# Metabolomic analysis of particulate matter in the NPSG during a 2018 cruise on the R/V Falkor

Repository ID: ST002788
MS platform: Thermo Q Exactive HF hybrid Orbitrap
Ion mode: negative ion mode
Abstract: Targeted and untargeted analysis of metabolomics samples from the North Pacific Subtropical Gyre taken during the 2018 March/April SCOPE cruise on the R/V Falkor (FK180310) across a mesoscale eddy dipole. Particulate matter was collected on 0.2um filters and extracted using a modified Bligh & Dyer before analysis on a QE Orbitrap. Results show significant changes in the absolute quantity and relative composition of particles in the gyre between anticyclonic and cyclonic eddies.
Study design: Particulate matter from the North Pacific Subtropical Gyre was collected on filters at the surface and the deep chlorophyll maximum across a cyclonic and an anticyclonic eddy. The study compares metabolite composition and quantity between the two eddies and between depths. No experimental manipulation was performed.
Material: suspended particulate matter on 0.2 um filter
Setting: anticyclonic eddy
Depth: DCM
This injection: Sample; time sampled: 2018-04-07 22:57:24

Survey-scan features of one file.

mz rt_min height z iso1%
60.957 16.58 2.7e5 - -
95.979 16.58 1.4e5 - -
89.013 16.60 1.2e5 - -
272.925 16.60 1.1e5 - -
61.027 16.63 2.8e5 - -
174.067 16.63 1.2e5 - -
183.067 16.63 9.6e4 - -
152.046 16.65 1.3e5 - -
128.034 16.65 1.2e5 - -
84.019 16.65 9.9e4 - -
123.901 16.66 2.4e5 - -
98.966 16.66 1.7e5 - -
133.040 16.66 1.6e5 - -
119.060 16.66 1.3e5 - -
108.056 16.66 1.3e5 - -
147.029 16.66 1.1e5 - -
84.008 16.66 1.0e5 - -
196.063 16.66 8.4e4 - -
108.019 16.68 2.7e5 - -
146.035 16.68 1.8e5 - -
96.056 16.68 1.4e5 - -
140.046 16.68 1.4e5 - -
191.093 16.68 1.3e5 - -
143.070 16.68 1.2e5 - -
123.019 16.68 1.2e5 - -
120.019 16.68 1.1e5 - -
210.078 16.68 9.6e4 - -
156.056 16.68 8.2e4 - -
219.087 16.69 7.8e4 - -
114.935 16.72 2.5e5 - -
61.027 16.74 2.3e5 - -
213.073 16.74 9.8e4 - -
118.941 16.75 1.3e5 - -
65.997 16.77 5.7e5 - -
110.035 16.77 4.3e5 - -
138.066 16.77 3.4e5 - -
161.046 16.77 2.2e5 - -
227.323 16.77 2.0e5 - -
113.035 16.77 2.0e5 - -
190.073 16.77 1.9e5 - -
98.966 16.77 1.9e5 - -
164.046 16.77 1.6e5 - -
138.030 16.77 1.4e5 - -
134.071 16.77 1.4e5 - -
89.013 16.77 1.2e5 - -
110.043 16.77 1.1e5 - -
64.000 16.77 1.1e5 - -
87.019 16.77 1.0e5 - -
188.057 16.77 8.9e4 - -
155.071 16.77 8.4e4 - -
60.975 16.79 1.5e5 - -
60.957 16.83 1.9e5 - -
60.974 16.83 1.5e5 - -
60.869 16.86 5.5e5 - -
198.956 16.86 1.0e5 - -
273.135 16.86 7.2e4 - -
215.074 16.86 6.4e4 - -
97.065 16.88 8.0e4 - -
191.975 16.89 1.1e5 - -
173.104 16.91 1.6e5 - -
102.988 16.93 1.5e5 - -
129.018 16.93 1.2e5 - -
125.899 16.93 1.1e5 - -
63.999 16.94 1.1e5 - -
95.979 16.96 8.6e4 - -
289.130 16.97 1.5e5 - -
60.974 17.00 1.3e5 - -
213.149 17.00 1.2e5 - -
61.009 17.02 1.8e5 - -
346.872 17.04 1.3e5 - -
129.091 17.05 1.0e5 - -
201.077 17.07 2.4e5 - -
89.013 17.07 2.2e5 - -
172.062 17.07 2.1e5 - -
116.024 17.07 2.0e5 - -
216.089 17.07 1.9e5 - -
228.089 17.07 1.7e5 - -
191.057 17.07 1.5e5 - -
120.019 17.07 1.5e5 - -
158.046 17.07 1.5e5 - -
183.067 17.07 1.4e5 - -
249.970 17.07 1.4e5 - -
98.955 17.07 1.1e5 - -
177.041 17.07 7.6e4 - -
184.062 17.08 1.5e5 - -
259.119 17.08 1.2e5 - -
171.067 17.10 4.9e5 - -
135.055 17.10 1.9e5 - -
96.056 17.10 1.8e5 - -
174.067 17.10 1.4e5 - -
92.032 17.10 1.1e5 - -
199.062 17.10 1.0e5 - -
146.071 17.11 2.6e5 - -
175.062 17.13 5.5e5 - -
159.067 17.13 5.0e5 - -
157.051 17.13 4.8e5 - -
124.051 17.13 4.7e5 - -
133.051 17.13 4.6e5 - -
108.019 17.13 4.6e5 - -
186.078 17.13 4.3e5 - -
147.067 17.13 3.4e5 - -
137.035 17.13 3.0e5 - -
177.077 17.13 3.0e5 - -
173.082 17.13 2.9e5 - -
152.046 17.13 2.8e5 - -
114.019 17.13 2.8e5 - -
205.072 17.13 2.7e5 - -
161.046 17.13 2.7e5 - -
113.035 17.13 2.6e5 - -
164.046 17.13 2.6e5 - -
150.030 17.13 2.5e5 - -
179.057 17.13 2.4e5 - -
202.073 17.13 2.3e5 - -
190.073 17.13 2.1e5 - -
198.078 17.13 2.1e5 - -
94.029 17.13 2.1e5 - -
135.030 17.13 1.8e5 - -
215.093 17.13 1.7e5 - -
213.089 17.13 1.7e5 - -
203.093 17.13 1.6e5 - -
84.008 17.13 1.6e5 - -
225.089 17.13 1.6e5 - -
193.073 17.13 1.4e5 - -
164.082 17.13 1.4e5 - -
94.913 17.13 1.3e5 - -
217.073 17.13 1.3e5 - -
96.911 17.13 1.3e5 - -
128.034 17.13 1.2e5 - -
135.019 17.13 1.2e5 - -
158.072 17.13 1.1e5 - -
243.100 17.13 9.7e4 - -
147.030 17.13 9.1e4 - -
61.027 17.14 2.6e5 - -
256.947 17.14 1.3e5 - -
219.088 17.14 1.1e5 - -
61.017 17.16 4.3e5 - -
60.967 17.16 3.9e5 - -
60.974 17.16 1.8e5 - -
227.323 17.16 1.7e5 - -
188.954 17.16 1.3e5 - -
134.981 17.18 2.4e5 - -
89.023 17.18 1.4e5 - -
100.039 17.18 1.3e5 - -
192.972 17.18 1.1e5 - -
95.024 17.19 4.6e5 - -
134.071 17.19 1.5e5 - -
95.979 17.19 1.1e5 - -
348.870 17.19 8.2e4 - -
61.010 17.24 1.3e5 - -
143.070 17.24 1.1e5 - -
243.124 17.27 9.2e4 - -
118.941 17.29 1.0e5 - -
213.073 17.29 1.0e5 - -
158.046 17.29 8.3e4 - -
238.892 17.30 1.6e5 - -
127.039 17.32 1.4e5 - -
136.076 17.32 7.6e4 - -
107.037 17.38 1.1e5 - -
61.027 17.40 2.6e5 - -
90.009 17.41 3.7e5 - -
178.062 17.41 2.0e5 - -
179.057 17.41 1.2e5 - -
228.089 17.41 1.2e5 - -
151.050 17.41 1.2e5 - -
280.905 17.43 9.4e4 - -
140.046 17.44 1.5e5 - -
60.974 17.44 1.3e5 - -
176.046 17.44 1.1e5 - -
289.130 17.44 9.9e4 - -
82.040 17.46 5.4e5 - -
65.997 17.46 4.5e5 - -
95.024 17.46 4.2e5 - -
108.019 17.46 3.7e5 - -
138.066 17.46 3.6e5 - -
125.035 17.46 3.4e5 - -
69.008 17.46 3.0e5 - -
149.046 17.46 2.8e5 - -
99.019 17.46 2.8e5 - -
111.019 17.46 2.6e5 - -
114.019 17.46 2.1e5 - -
94.004 17.46 2.0e5 - -
67.029 17.46 1.7e5 - -
127.050 17.46 1.6e5 - -
120.019 17.46 1.6e5 - -
98.035 17.46 1.5e5 - -
84.019 17.46 1.4e5 - -
135.030 17.46 1.4e5 - -
108.056 17.46 1.3e5 - -
160.062 17.46 1.2e5 - -
210.078 17.46 1.2e5 - -
146.054 17.46 1.2e5 - -
191.093 17.46 1.2e5 - -
137.046 17.46 1.0e5 - -
227.326 17.47 1.9e5 - -
202.073 17.49 2.9e5 - -
133.059 17.49 1.1e5 - -
156.056 17.49 1.0e5 - -
147.029 17.49 1.0e5 - -
214.080 17.49 6.7e4 - -
61.010 17.50 1.7e5 - -
